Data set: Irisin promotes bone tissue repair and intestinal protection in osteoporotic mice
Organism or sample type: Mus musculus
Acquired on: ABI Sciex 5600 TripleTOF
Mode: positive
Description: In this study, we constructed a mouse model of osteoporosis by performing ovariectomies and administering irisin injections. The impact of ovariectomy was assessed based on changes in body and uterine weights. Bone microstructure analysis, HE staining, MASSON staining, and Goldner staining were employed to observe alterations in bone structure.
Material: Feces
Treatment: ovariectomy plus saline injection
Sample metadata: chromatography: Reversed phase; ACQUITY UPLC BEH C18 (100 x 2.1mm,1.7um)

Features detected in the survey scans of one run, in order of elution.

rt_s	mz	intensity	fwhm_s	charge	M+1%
145	248.1859	9.7e5	3	-	-
145	292.1296	9.0e5	6	-	-
145	181.0974	4.2e6	6	-	-
145	262.1653	3.8e6	4	-	-
145	180.1021	3.7e6	12	-	-
145	439.1020	2.6e6	4	-	-
145	282.1818	1.8e6	9	-	-
145	326.2079	1.7e6	13	-	-
145	293.2227	1.4e6	5	-	-
145	351.1556	1.3e6	15	-	-
145	174.0585	1.2e6	6	-	-
145	174.1028	1.2e6	5	-	-
145	130.1228	1.2e6	8	-	-
145	307.1292	9.1e5	23	-	-
146	192.0691	7.4e6	6	1	7
146	310.1476	6.8e6	5	1	20
146	295.1658	3.6e6	21	1	16
146	179.1545	2.6e6	14	-	-
146	165.1388	2.0e6	9	-	-
146	150.0585	1.9e6	8	-	-
146	398.1925	1.8e6	4	-	-
146	256.1911	1.8e6	6	-	-
146	310.1766	1.8e6	6	-	-
146	226.1187	1.8e6	6	-	-
146	279.1458	1.4e6	5	-	-
146	555.3188	1.3e6	4	-	-
146	254.1138	1.2e6	6	-	-
147	261.1238	2.1e6	10	-	-
147	276.1810	1.9e6	5	-	-
147	300.1445	1.9e6	10	-	-
147	354.2028	1.4e6	12	-	-
148	276.1447	8.0e6	10	1	11
148	344.2283	4.3e6	6	-	-
148	217.1549	3.4e6	4	-	-
148	237.1600	2.9e6	15	-	-
148	327.2018	2.8e6	8	-	-
148	306.1915	1.8e6	5	-	-
148	244.0972	1.1e6	5	-	-
148	351.2285	9.4e5	8	-	-
148	114.0916	9.8e6	9	-	-
148	349.1841	3.5e6	8	-	-
148	258.0976	2.8e6	7	-	-
148	365.1579	2.6e6	8	-	-
148	345.2136	2.4e6	6	-	-
148	325.1764	2.3e6	6	-	-
148	293.1500	2.1e6	10	-	-
148	172.0970	2.0e6	23	-	-
148	613.3239	1.3e6	4	-	-
148	309.1811	1.1e6	13	-	-
148	112.0760	1.1e6	15	-	-
148	306.1453	9.9e5	5	-	-
149	330.1201	8.6e6	4	1	15
149	164.0707	4.7e6	6	-	-
149	167.0816	2.1e6	8	-	-
149	168.1132	2.0e6	7	-	-
149	284.1132	1.5e6	8	-	-
149	208.0482	1.4e6	8	-	-
149	392.2187	1.1e6	8	-	-
149	276.1347	1.0e6	8	-	-
149	113.0600	1.0e6	57	-	-
149	236.1283	9.5e5	6	-	-
150	200.0919	6.3e6	6	-	-
150	215.0816	1.9e6	5	-	-
150	180.0656	9.1e5	34	-	-
150	407.2395	5.7e6	10	1	21
150	154.0863	4.3e6	6	-	-
150	332.2184	3.8e6	8	1	13
150	318.2026	2.7e6	6	-	-
150	211.1442	2.0e6	13	-	-
150	394.2341	1.6e6	5	-	-
150	303.0066	1.0e6	8	-	-
151	265.1548	9.4e6	5	1	16
151	266.1752	6.4e6	4	1	16
151	164.5340	4.7e6	10	2	16
151	261.0873	3.1e6	8	-	-
151	269.1862	2.2e6	8	-	-
151	346.1974	1.7e6	8	-	-
151	237.1489	1.6e6	6	-	-
151	315.2041	1.4e6	5	-	-
151	347.1241	1.2e6	4	-	-
151	247.5474	1.1e6	7	-	-
151	166.1228	1.1e6	5	-	-
151	257.1863	1.0e6	18	-	-
151	341.1712	1.0e6	17	-	-
151	248.1647	9.3e5	15	-	-
151	339.1919	8.9e5	15	-	-
152	130.1591	7.1e6	5	-	-
152	288.1920	6.4e6	5	1	15
152	273.1811	5.3e6	5	1	14
152	215.0552	5.0e6	5	-	-
152	172.5201	4.6e6	10	2	16
152	302.2075	4.3e6	5	-	-
152	246.0165	3.8e6	4	-	-
152	246.1702	3.0e6	9	-	-
152	173.5392	2.3e6	10	-	-
152	134.0601	2.2e6	6	-	-
152	326.1713	2.0e6	5	-	-
152	330.5607	1.8e6	5	-	-
152	350.1716	1.5e6	15	-	-
152	209.0591	1.5e6	5	-	-
152	216.1596	1.2e6	13	-	-
152	236.0391	1.2e6	4	-	-
152	144.0444	1.0e6	5	-	-
152	129.1023	9.6e5	9	-	-
152	153.0259	9.4e5	8	-	-
152	300.1992	6.1e6	5	2	36
152	370.2340	5.1e6	4	-	-
152	174.0551	3.1e6	5	-	-
152	227.0339	2.3e6	6	-	-
152	232.1546	1.8e6	5	-	-
152	469.0331	1.5e6	5	-	-
152	289.1761	1.3e6	12	-	-
152	219.0452	1.1e6	7	-	-
152	599.3901	1.1e6	3	-	-
152	294.8613	1.0e6	6	-	-
152	359.1819	9.7e5	10	-	-
153	319.2018	5.8e6	4	1	22
153	191.1544	5.1e6	5	1	13
153	178.0501	3.8e6	14	-	-
153	156.5452	2.5e6	9	-	-
153	212.0741	2.0e6	5	-	-
153	188.1284	1.7e6	13	-	-
153	320.1614	1.6e6	13	-	-
153	346.1767	1.6e6	7	-	-
153	373.1978	1.4e6	8	-	-
153	190.1439	1.1e6	5	-	-
153	336.2288	9.9e5	7	-	-
154	243.1342	4.4e6	5	-	-
154	437.2037	1.7e6	11	-	-
154	327.1707	1.7e6	4	-	-
154	248.1521	1.4e6	5	-	-
154	334.1767	1.3e6	14	-	-
154	220.1697	9.5e5	12	-	-
154	273.2176	9.1e5	12	-	-
154	495.2971	6.3e6	4	1	35
154	425.1920	5.0e6	6	1	22
154	388.2544	4.6e6	5	1	18
154	393.2102	4.2e6	5	1	15
154	277.1585	3.8e6	4	-	-
154	277.1186	3.3e6	7	-	-
154	409.1839	2.7e6	5	-	-
154	360.2131	2.6e6	10	-	-
154	371.2279	2.0e6	7	-	-
154	185.1286	2.0e6	5	-	-
154	204.1597	1.5e6	4	-	-
154	353.1712	1.2e6	6	-	-
154	268.1545	1.0e6	8	-	-
155	234.1703	2.3e6	5	-	-
155	272.1859	2.0e6	4	-	-
156	236.1648	3.9e6	5	-	-
156	229.0974	2.2e6	5	-	-
156	193.1701	2.0e6	8	-	-
156	315.1670	1.5e6	5	-	-
156	316.2600	1.3e6	8	-	-
156	285.1237	1.3e6	6	-	-
156	288.1349	1.2e6	5	-	-
156	206.0450	9.9e5	10	-	-
156	207.1383	9.7e5	7	-	-
156	184.0607	9.2e5	37	-	-
157	262.1191	3.3e6	6	-	-
157	202.1440	2.5e6	8	-	-
157	259.1657	2.1e6	8	-	-
157	274.2016	1.3e6	6	-	-
157	225.1489	1.3e6	8	-	-
157	154.0500	9.2e5	7	-	-
157	197.1287	3.8e6	7	-	-
157	244.1184	3.7e6	8	-	-
158	225.0730	9.8e6	4	-	-
158	239.1394	5.3e6	6	1	13
158	244.0973	1.5e6	5	-	-
158	176.1436	1.3e6	12	-	-
158	226.0715	1.2e6	9	-	-
158	291.1731	1.2e6	4	-	-
158	446.2394	1.2e6	4	-	-
159	328.2237	5.1e6	5	1	15
159	355.1364	5.0e6	4	-	-
159	307.2385	3.9e6	4	-	-
159	333.1342	3.4e6	4	1	23
159	238.1078	2.3e6	6	-	-
159	275.1395	2.3e6	5	-	-
159	337.1257	1.9e6	4	-	-
159	257.1653	1.6e6	5	-	-
159	199.0868	1.6e6	4	-	-
159	441.2234	1.4e6	5	-	-
159	260.1498	1.3e6	11	-	-
159	198.0763	1.3e6	13	-	-
159	158.0966	1.2e6	7	-	-
159	380.1824	1.2e6	5	-	-
159	307.1658	1.1e6	10	-	-
159	131.1201	1.1e6	4	-	-
159	611.3089	1.1e6	4	-	-
159	360.2391	1.0e6	6	-	-
159	240.1235	8.8e6	9	1	12
159	194.1543	6.5e6	4	1	14
159	249.1238	3.7e6	4	-	-
159	317.1392	3.0e6	4	-	-
159	250.1554	2.7e6	9	-	-
159	304.1663	1.5e6	6	-	-
159	366.2032	1.3e6	6	-	-
159	378.1664	1.2e6	11	-	-
159	239.1031	9.7e5	6	-	-
160	302.1506	2.8e6	7	-	-
160	155.1544	1.9e6	9	-	-
160	169.0763	1.3e6	6	-	-
160	315.1920	1.0e6	9	-	-
160	288.1713	1.0e6	4	-	-
161	432.2813	2.5e6	6	-	-
161	437.2369	2.4e6	6	1	22
161	453.2110	1.9e6	4	-	-
161	415.2552	1.4e6	6	-	-
161	394.1980	1.1e6	9	-	-
161	267.0432	1.1e6	7	-	-
161	247.1444	9.3e5	7	-	-
162	300.2175	3.3e6	5	-	-
162	493.2819	2.7e6	6	1	27
162	160.1334	1.4e6	9	-	-
162	350.2077	1.3e6	6	-	-
162	429.2721	1.2e6	5	-	-
162	151.0868	1.0e6	7	-	-
162	232.1180	6.6e6	8	1	9
162	371.6717	4.3e6	4	2	35
162	245.0960	3.2e6	5	-	-
162	303.1552	1.9e6	7	-	-
162	167.0128	1.7e6	109	-	-
162	322.1768	1.2e6	8	-	-
162	334.1529	1.0e6	4	-	-
162	442.2701	9.9e5	6	-	-
162	151.0354	9.6e5	20	-	-
163	330.2395	6.9e6	5	1	15
163	289.1189	4.5e6	4	1	19
163	300.2651	1.8e6	5	-	-
163	168.0657	1.8e6	9	-	-
163	251.1648	1.7e6	5	-	-
163	227.1757	1.5e6	6	-	-
163	250.1445	1.0e6	6	-	-
163	175.1080	9.3e5	6	-	-
164	231.0868	4.6e6	5	-	-
164	158.1178	3.2e6	6	-	-
164	346.2342	2.9e6	9	-	-
164	359.2294	1.7e6	9	-	-
164	283.2021	1.5e6	6	-	-
164	375.1306	1.3e6	6	-	-
164	310.1290	2.8e6	5	-	-
164	179.0705	1.0e6	5	-	-
164	222.0765	1.0e6	11	-	-
164	197.0811	9.1e5	6	-	-
164	319.1547	8.9e5	3	-	-
165	416.2288	5.3e6	6	1	23
165	133.1013	4.1e6	11	-	-
165	354.1456	3.4e6	5	1	30
165	332.2184	3.2e6	9	-	-
165	342.2030	1.3e6	9	-	-
165	353.1940	9.3e5	6	-	-
166	393.2238	4.3e6	7	1	17
166	216.0844	3.0e6	6	-	-
166	476.3077	1.7e6	5	-	-
166	481.2627	1.5e6	5	-	-
166	337.1401	1.2e6	7	-	-
167	164.1436	4.3e6	6	-	-
167	316.2235	3.3e6	8	-	-
167	321.1451	2.0e6	14	-	-
167	497.2362	1.1e6	6	-	-
167	234.1491	9.9e5	9	-	-
167	302.2079	5.3e6	9	1	14
167	250.1806	3.1e6	6	-	-
167	316.1220	2.6e6	5	-	-
167	287.2333	2.6e6	9	-	-
167	268.0279	1.0e6	6	-	-
167	123.0919	9.6e5	8	-	-
168	381.1917	4.3e6	4	1	21
168	204.1244	2.3e6	5	-	-
168	355.2232	1.8e6	5	-	-
168	362.2081	1.5e6	8	1	29
168	360.1296	1.3e6	7	-	-
168	371.2181	1.0e6	6	-	-
169	374.2287	2.4e6	7	-	-
169	303.1920	2.4e6	6	-	-
169	183.0919	1.9e6	5	-	-
169	198.1127	1.5e6	9	-	-
169	321.2178	6.0e6	4	1	19
169	232.1547	4.6e6	4	-	-
169	274.1077	3.0e6	7	-	-
169	206.0848	2.5e6	5	-	-
169	214.1441	1.3e6	5	-	-
169	200.0377	1.2e6	5	-	-
169	506.3085	1.0e6	9	-	-
170	279.1708	8.2e6	13	1	14
170	178.0864	7.3e6	5	1	11
170	217.1589	3.2e6	4	-	-
170	184.1446	2.6e6	4	-	-
170	438.2389	1.5e6	5	-	-
170	160.0758	1.4e6	7	-	-
170	302.1968	1.2e6	8	-	-
170	443.2872	1.1e6	5	-	-
170	428.2128	1.1e6	6	-	-
170	271.1907	1.1e6	5	-	-
170	276.1810	9.2e5	8	-	-
170	241.1801	8.9e5	5	-	-
171	245.1022	1.4e6	6	-	-
171	300.1268	1.4e6	4	-	-
171	254.0484	1.3e6	5	-	-
171	262.1653	1.1e6	5	-	-
171	372.2229	9.8e5	7	-	-
171	520.3335	9.4e5	5	-	-
171	192.0562	9.2e5	6	-	-
171	181.1224	6.2e6	5	-	-
171	205.1700	2.4e6	7	-	-
171	427.2080	2.1e6	6	-	-
171	283.0945	1.5e6	5	-	-
171	439.1867	1.1e6	4	-	-
172	245.1387	6.2e6	4	1	12
172	163.1118	6.0e6	5	1	9
172	111.1171	4.7e6	6	-	-
172	267.1206	4.2e6	5	-	-
172	342.2390	2.7e6	6	-	-
172	177.1275	2.5e6	6	-	-
172	93.0703	1.8e6	9	-	-
172	170.1177	1.6e6	16	-	-
172	436.2232	1.4e6	4	-	-
172	364.2235	1.4e6	6	-	-
172	429.2964	1.3e6	12	-	-
172	313.1186	1.2e6	5	-	-
172	174.0676	1.1e6	4	-	-
172	236.2011	1.1e6	8	-	-
172	340.0849	9.6e5	8	-	-
173	380.2184	8.6e6	4	1	22
173	208.1697	1.5e6	6	-	-
173	149.1325	1.4e6	8	-	-
173	167.1068	1.2e6	21	-	-
173	243.1705	9.7e5	12	-	-
173	311.2068	9.4e5	10	-	-
174	184.0970	5.9e6	6	1	9
174	301.1549	2.1e6	6	1	23
174	363.1553	1.7e6	5	-	-
174	182.1290	6.5e6	5	1	11
174	128.1071	5.4e6	10	-	-
174	251.1757	4.0e6	13	1	18
174	275.1391	1.8e6	5	-	-
174	148.5476	1.5e6	8	-	-
174	165.5418	1.3e6	11	-	-
174	128.0496	9.8e5	8	-	-
175	344.2547	6.0e6	11	1	22
175	156.5364	3.0e6	7	2	14
175	164.5226	2.7e6	8	-	-
175	214.0477	1.9e6	5	-	-
175	318.1815	1.3e6	10	-	-
176	241.1912	1.7e6	4	-	-
176	269.1750	6.7e6	4	-	-
176	251.1645	4.2e6	5	1	12
176	325.1762	2.9e6	5	-	-
176	397.3066	2.1e6	6	-	-
176	302.1237	1.5e6	21	-	-
176	277.1185	1.0e6	8	-	-
176	366.2024	9.4e5	13	-	-
177	323.1605	8.4e6	5	1	18
177	182.0814	5.3e6	6	-	-
177	230.1753	2.5e6	7	-	-
177	136.0757	2.0e6	16	-	-
177	336.1920	1.8e6	9	-	-
177	183.1017	1.3e6	9	-	-
177	201.1122	9.1e5	5	-	-
178	335.1606	1.8e6	17	-	-
178	194.1177	7.8e6	5	-	-
178	309.2176	2.0e6	5	-	-
178	282.1340	1.5e6	8	-	-
179	299.0851	6.8e6	4	1	17
179	156.1020	3.0e6	11	-	-
179	355.2332	1.5e6	9	-	-
179	377.2153	1.3e6	7	-	-
180	179.1069	9.9e6	5	1	11
180	243.1230	7.7e6	5	1	11
180	263.1393	5.8e6	7	1	13
180	165.0912	4.6e6	7	1	10
180	207.1018	4.3e6	5	1	11
180	252.1233	3.3e6	6	-	-
180	212.1283	1.9e6	9	-	-
180	161.0962	1.8e6	9	-	-
180	265.1050	1.6e6	4	-	-
180	137.0961	1.4e6	14	-	-
181	229.1437	2.3e6	7	-	-
181	189.0912	1.1e6	5	-	-
181	263.1288	1.1e6	6	-	-
181	126.0915	1.0e6	12	-	-
181	195.1130	1.0e6	15	-	-
181	123.0442	5.8e6	8	-	-
181	219.1543	2.0e6	5	-	-
181	210.1491	1.4e6	5	-	-
181	376.2236	1.4e6	11	1	30
181	314.2805	1.2e6	4	-	-
181	283.2020	1.1e6	7	-	-
181	297.1242	9.5e5	5	-	-
182	178.1592	6.0e6	7	1	15
182	186.1127	5.3e6	6	1	9
182	407.2395	4.1e6	8	-	-
182	477.2713	3.2e6	8	1	28
182	637.2872	2.5e6	5	1	33
182	421.3067	2.1e6	4	-	-
182	211.1568	1.9e6	4	-	-
182	335.2332	1.7e6	7	-	-
182	202.1514	1.6e6	4	-	-
